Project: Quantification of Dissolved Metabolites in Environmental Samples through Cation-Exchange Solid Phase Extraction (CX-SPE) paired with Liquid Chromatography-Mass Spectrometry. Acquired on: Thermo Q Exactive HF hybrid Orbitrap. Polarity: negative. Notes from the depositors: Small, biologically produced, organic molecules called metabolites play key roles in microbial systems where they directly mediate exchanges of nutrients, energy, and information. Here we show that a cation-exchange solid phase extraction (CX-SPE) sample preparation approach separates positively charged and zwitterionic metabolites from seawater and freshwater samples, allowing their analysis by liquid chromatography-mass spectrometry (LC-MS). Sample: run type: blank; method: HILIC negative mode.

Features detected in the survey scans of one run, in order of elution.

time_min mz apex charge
18.52 113.035 1.4e5 -
18.52 135.030 1.2e5 -
18.52 117.020 9.4e4 -
18.52 183.067 8.8e4 -
18.52 133.059 8.1e4 -
18.52 196.063 7.1e4 -
18.52 147.030 7.0e4 -
18.52 61.027 5.8e4 -
18.52 119.035 4.9e4 -
18.52 244.084 4.6e4 -
18.52 153.066 4.4e4 -
18.52 73.016 4.3e4 -
18.52 224.094 4.2e4 -
18.52 137.054 4.1e4 -
18.52 99.008 3.9e4 -
18.52 188.094 3.8e4 -
18.54 155.035 6.0e4 -
18.54 187.073 3.5e4 -
18.56 127.050 9.3e4 -
18.59 94.004 1.1e5 -
18.59 246.100 3.9e4 -
18.60 152.046 1.5e5 -
18.60 108.056 1.1e5 -
18.60 112.051 4.5e4 -
18.64 141.000 1.2e5 -
18.65 61.002 1.4e5 -
18.65 293.176 6.5e4 -
18.65 212.016 5.0e4 -
18.65 123.067 3.9e4 -
18.67 212.019 5.4e4 -
18.67 74.961 3.8e4 -
18.69 262.908 4.0e4 -
18.70 119.060 1.0e5 -
18.70 187.098 5.1e4 -
18.70 223.073 4.0e4 -
18.70 267.100 3.8e4 -
18.70 108.032 3.6e4 -
18.74 61.017 6.1e4 -
18.75 227.167 3.6e4 -
18.77 160.070 3.6e4 -
18.80 157.011 4.4e4 -
18.80 118.004 3.8e4 -
18.85 96.044 3.6e4 -
18.87 61.017 6.0e4 -
18.88 227.163 4.6e4 -
18.90 270.992 3.7e4 -
18.95 61.027 6.7e4 -
18.97 178.073 4.1e4 -
18.97 119.035 3.7e4 -
18.97 181.073 3.5e4 -
18.98 197.083 3.7e4 -
19.00 158.055 3.6e4 -
19.01 114.935 7.6e4 -
19.01 212.017 6.0e4 -
19.01 122.054 3.7e4 -
19.06 99.925 4.1e4 -
19.08 212.132 5.8e4 -
19.08 109.003 3.6e4 -
19.08 145.983 3.6e4 -
19.10 96.019 3.8e4 -
19.10 187.081 3.6e4 -
19.11 118.008 3.9e4 -
19.13 164.057 3.6e4 -
19.15 215.068 3.6e4 -
19.16 61.036 5.6e4 -
19.16 157.011 5.2e4 -
19.16 377.984 4.6e4 -
19.16 135.038 4.0e4 -
19.18 182.047 4.1e4 -
19.18 139.062 3.9e4 -
19.18 113.023 3.9e4 -
19.19 61.003 4.6e4 -
19.23 114.935 8.1e4 -
19.23 286.891 4.0e4 -
19.23 110.939 3.6e4 -
19.24 125.899 5.1e4 -
19.24 234.933 3.5e4 -
19.26 61.001 2.3e5 -
19.26 227.165 5.2e4 -
19.28 212.018 5.8e4 -
19.28 298.914 3.7e4 -
19.31 61.017 6.4e4 -
19.34 253.085 3.7e4 -
19.34 238.891 3.6e4 -
19.36 232.925 1.0e5 -
19.37 214.081 1.8e5 -
19.37 61.027 5.5e4 -
19.37 339.905 4.0e4 -
19.37 144.019 3.9e4 -
19.37 211.063 3.5e4 -
19.41 141.000 1.2e5 -
19.44 346.873 3.5e4 -
19.46 119.060 9.8e4 -
19.51 61.017 8.1e4 -
19.52 107.037 6.5e4 -
19.54 212.131 4.9e4 -
19.57 61.002 1.7e5 -
19.60 125.899 5.6e4 -
19.64 114.935 9.1e4 -
19.65 117.020 1.5e5 -
19.65 138.030 1.3e5 -
19.65 76.987 1.2e5 -
19.65 61.998 8.6e4 -
19.65 170.047 6.0e4 -
19.65 242.105 6.0e4 -
19.65 218.068 6.0e4 -
19.65 118.004 5.7e4 -
19.65 180.041 5.1e4 -
19.65 186.067 5.1e4 -
19.65 123.067 4.3e4 -
19.65 253.085 3.8e4 -
19.65 93.020 3.7e4 -
19.65 192.089 3.7e4 -
19.67 436.835 7.2e4 -
19.67 82.960 3.6e4 -
19.69 117.045 8.4e4 -
19.69 226.073 5.4e4 -
19.69 192.077 4.5e4 -
19.69 189.041 4.4e4 -
19.69 181.051 3.6e4 -
19.70 211.074 6.9e4 -
19.70 61.010 4.8e4 -
19.72 99.008 3.7e4 -
19.73 61.002 2.8e5 -
19.73 204.989 2.2e5 2
19.73 227.167 5.2e4 -
19.75 199.062 8.2e4 -
19.75 61.027 7.4e4 -
19.75 157.011 5.4e4 -
19.75 197.083 3.8e4 -
19.75 269.116 3.7e4 -
19.75 219.175 3.7e4 -
19.75 194.057 3.7e4 -
19.77 370.864 8.0e4 -
19.77 95.060 6.0e4 -
19.77 230.069 5.4e4 -
19.77 246.898 4.8e4 -
19.77 188.094 4.4e4 -
19.77 149.071 4.1e4 -
19.77 224.094 4.0e4 -
19.77 188.046 3.7e4 -
19.77 131.043 3.6e4 -
19.78 124.001 3.9e4 -
19.80 92.013 4.1e4 -
19.80 158.016 4.0e4 -
19.83 61.001 2.6e5 -
19.83 114.935 7.2e4 -
19.83 99.925 4.6e4 -
19.85 117.091 3.7e4 -
19.87 182.490 3.8e4 -
19.88 61.036 6.9e4 -
19.88 170.027 3.7e4 -
19.91 61.115 1.8e5 -
19.91 211.277 5.7e4 -
19.91 267.100 3.9e4 -
19.93 109.003 5.2e4 -
19.93 256.085 4.3e4 -
19.93 93.028 4.3e4 -
19.93 151.070 4.2e4 -
19.93 88.039 4.0e4 -
19.93 187.073 3.9e4 -
19.93 192.089 3.9e4 -
19.93 251.105 3.7e4 -
19.95 61.004 4.4e4 -
19.98 212.131 6.1e4 -
20.03 114.935 6.7e4 -
20.03 94.040 6.3e4 -
20.03 124.014 4.1e4 -
20.03 152.082 3.6e4 -
20.06 210.078 1.4e5 -
20.06 117.020 1.1e5 -
20.06 147.030 1.1e5 -
20.06 204.089 1.0e5 -
20.06 217.073 7.4e4 -
20.06 155.036 7.3e4 -
20.06 185.046 6.9e4 -
20.06 350.870 6.2e4 -
20.06 182.047 6.2e4 -
20.06 206.068 5.7e4 -
20.06 144.020 5.0e4 -
20.06 258.100 4.8e4 -
20.06 174.042 4.6e4 -
20.06 253.085 4.3e4 -
20.06 197.083 4.3e4 -
20.06 187.073 4.0e4 -
20.06 186.067 4.0e4 -
20.06 131.061 3.8e4 -
20.06 163.070 3.7e4 -
20.08 108.056 1.4e5 -
20.08 185.083 1.0e5 -
20.08 196.062 8.6e4 -
20.08 227.164 4.7e4 -
20.08 139.014 3.8e4 -
20.16 114.935 8.2e4 -
20.16 240.089 5.8e4 -
20.16 176.065 4.8e4 -
20.16 158.055 4.6e4 -
20.16 234.100 4.1e4 -
20.16 257.116 3.7e4 -
20.16 267.100 3.5e4 -
20.18 152.046 2.1e5 -
20.18 146.035 2.0e5 -
20.18 94.004 1.3e5 -
20.18 108.039 1.2e5 -
20.18 104.024 1.1e5 -
20.18 112.039 9.4e4 -
20.18 117.020 9.3e4 -
20.18 137.046 9.3e4 -
20.18 218.068 6.1e4 -
20.18 188.094 5.8e4 -
20.18 123.030 5.7e4 -
20.18 189.041 5.7e4 -
20.18 164.057 4.3e4 -
20.18 194.057 4.0e4 -
20.18 142.061 3.8e4 -
20.19 168.077 5.4e4 -
20.21 101.023 1.2e5 -
20.21 102.055 6.2e4 -
20.31 360.889 3.7e4 -
20.34 144.975 1.8e5 -
20.36 61.027 6.8e4 -
20.37 123.038 4.9e4 -
20.37 124.014 3.8e4 -
20.37 142.061 3.8e4 -
20.37 187.098 3.7e4 -
20.39 365.869 4.1e4 -
20.39 346.873 4.1e4 -
20.41 114.935 6.7e4 -
20.42 257.116 3.8e4 -
20.44 227.058 6.0e4 -
20.47 212.016 6.1e4 -
20.47 108.032 4.5e4 -
20.47 186.067 3.8e4 -
20.49 61.115 1.8e5 -
20.49 115.039 1.1e5 -
20.50 227.161 4.1e4 -
20.52 61.017 7.8e4 -
20.54 157.011 6.5e4 -
20.54 210.932 4.1e4 -
20.54 159.011 3.9e4 -
20.55 84.019 1.4e5 -
20.55 115.039 1.1e5 -
20.55 99.055 7.6e4 -
20.55 416.843 5.4e4 -
20.55 239.140 4.2e4 -
20.55 112.014 3.7e4 -
20.57 96.987 5.5e4 -
20.59 246.100 4.4e4 -
20.59 111.008 4.2e4 -
20.60 216.089 1.7e5 -
20.60 192.077 5.4e4 -
20.60 160.070 4.4e4 -
20.60 167.046 4.1e4 -
20.60 188.082 3.8e4 -
20.60 201.089 3.7e4 -
20.60 92.013 3.6e4 -
20.60 170.027 3.5e4 -
20.62 100.039 1.6e5 -
20.62 204.913 8.4e4 -
20.62 310.878 7.4e4 -
20.62 226.073 6.5e4 -
20.62 131.061 3.6e4 -
20.63 141.000 1.2e5 -
20.63 171.102 4.1e4 -
20.63 227.164 3.9e4 -
20.65 143.107 1.3e5 -
20.67 101.060 2.2e5 -
20.68 61.002 1.4e5 -
20.70 244.906 1.1e5 -
20.70 101.035 9.0e4 -
20.70 114.935 8.0e4 -
20.70 132.039 4.4e4 -
20.70 93.019 4.0e4 -
20.72 107.037 8.7e4 -
20.72 180.926 5.3e4 -
20.72 137.071 4.3e4 -
20.75 212.134 4.7e4 -
20.76 135.067 7.7e4 -
20.76 220.084 6.7e4 -
20.76 61.027 6.3e4 -
20.76 96.019 4.8e4 -
20.76 119.035 4.5e4 -
20.78 177.078 2.8e5 -
20.78 146.072 2.2e5 -
20.78 172.070 6.9e4 -
20.78 121.059 6.6e4 -
20.78 199.073 5.8e4 -
20.78 151.070 4.3e4 -
20.78 124.014 4.0e4 -
20.78 93.028 3.9e4 -
20.78 231.088 3.8e4 -
20.80 146.965 8.0e4 -
20.80 125.899 6.4e4 -
20.80 163.051 4.5e4 -
20.81 141.066 6.5e4 -
20.81 114.935 6.4e4 -
20.81 367.883 3.8e4 -
20.83 156.041 5.7e4 -
20.83 506.832 5.6e4 -
20.83 123.067 5.4e4 -
20.83 61.005 4.9e4 -
20.83 85.003 4.0e4 -
20.83 195.089 3.9e4 -
20.83 187.081 3.7e4 -
20.86 158.016 3.6e4 -
20.88 214.080 2.2e5 -
20.88 172.051 8.4e4 -
20.88 246.100 5.3e4 -
20.88 131.043 4.9e4 -
20.88 125.071 4.8e4 -
20.88 215.068 4.2e4 -
20.88 256.927 3.8e4 -
20.88 169.061 3.7e4 -
20.88 93.019 3.7e4 -
20.88 124.059 3.6e4 -
20.89 440.861 9.5e4 -
20.89 227.160 5.0e4 -
20.91 61.036 6.1e4 -
20.93 61.998 7.5e4 -
20.93 257.116 4.3e4 -
20.93 209.068 4.1e4 -
20.93 174.042 3.8e4 -
20.94 334.897 2.6e5 -
20.94 110.071 4.4e4 -
20.94 88.039 4.2e4 -
20.94 98.966 3.8e4 -
20.94 120.971 3.7e4 -
20.96 166.957 2.0e5 -
20.96 201.089 4.4e4 -
20.98 112.985 1.0e5 -
20.98 174.078 7.1e4 -
20.98 176.057 6.9e4 -
20.98 239.105 6.3e4 -
20.98 94.040 5.2e4 -
20.98 123.038 4.6e4 -
20.98 218.105 4.3e4 -
20.98 328.880 4.1e4 -
20.98 256.085 4.0e4 -
20.99 161.046 2.5e5 -
20.99 127.050 1.5e5 -
20.99 156.056 1.2e5 -
20.99 225.089 1.0e5 -
20.99 229.084 7.0e4 -
20.99 232.084 7.0e4 -
20.99 148.062 6.0e4 -
20.99 118.004 5.0e4 -
20.99 224.094 4.7e4 -
20.99 269.116 4.6e4 -
20.99 118.951 4.3e4 -
20.99 131.061 4.2e4 -
20.99 286.891 4.1e4 -
20.99 259.095 3.8e4 -
21.01 385.866 4.2e4 -
21.01 158.016 3.8e4 -
21.04 227.160 4.7e4 -
21.07 139.937 4.9e4 -
21.11 222.915 6.1e4 -
21.17 138.940 4.0e4 -
21.22 115.075 1.6e5 -
21.22 164.057 3.7e4 -
21.24 61.115 1.7e5 -
21.24 93.028 3.9e4 -
21.25 144.056 2.6e5 -
21.25 173.046 2.4e5 -
21.25 202.073 2.4e5 -
21.25 116.024 2.4e5 -
21.25 133.040 2.4e5 -
21.25 164.046 2.3e5 -
21.25 166.062 2.2e5 -
21.25 172.062 2.2e5 -
21.25 173.083 2.0e5 -
21.25 89.013 2.0e5 -
21.25 140.046 1.9e5 -
21.25 190.073 1.8e5 -
21.25 135.055 1.8e5 -
21.25 198.078 1.8e5 -
21.25 139.050 1.7e5 -
21.25 191.057 1.6e5 -
21.25 174.067 1.4e5 -
21.25 210.078 1.4e5 -
21.25 135.030 1.4e5 -
21.25 205.073 1.4e5 -
21.25 158.046 1.3e5 -
21.25 134.071 1.3e5 -
21.25 228.089 1.3e5 -
21.25 188.057 1.2e5 -
21.25 183.067 1.2e5 -
21.25 200.057 1.1e5 -
21.25 203.093 1.1e5 -
21.25 151.051 1.1e5 -
21.25 200.094 1.0e5 -
21.25 142.040 1.0e5 -
21.25 196.062 9.8e4 -
21.25 147.019 9.3e4 -
21.25 158.035 9.2e4 -
21.25 230.105 8.7e4 -
21.25 203.057 8.7e4 -
21.25 199.062 8.5e4 -
21.25 219.088 8.4e4 -
21.25 87.019 8.3e4 -
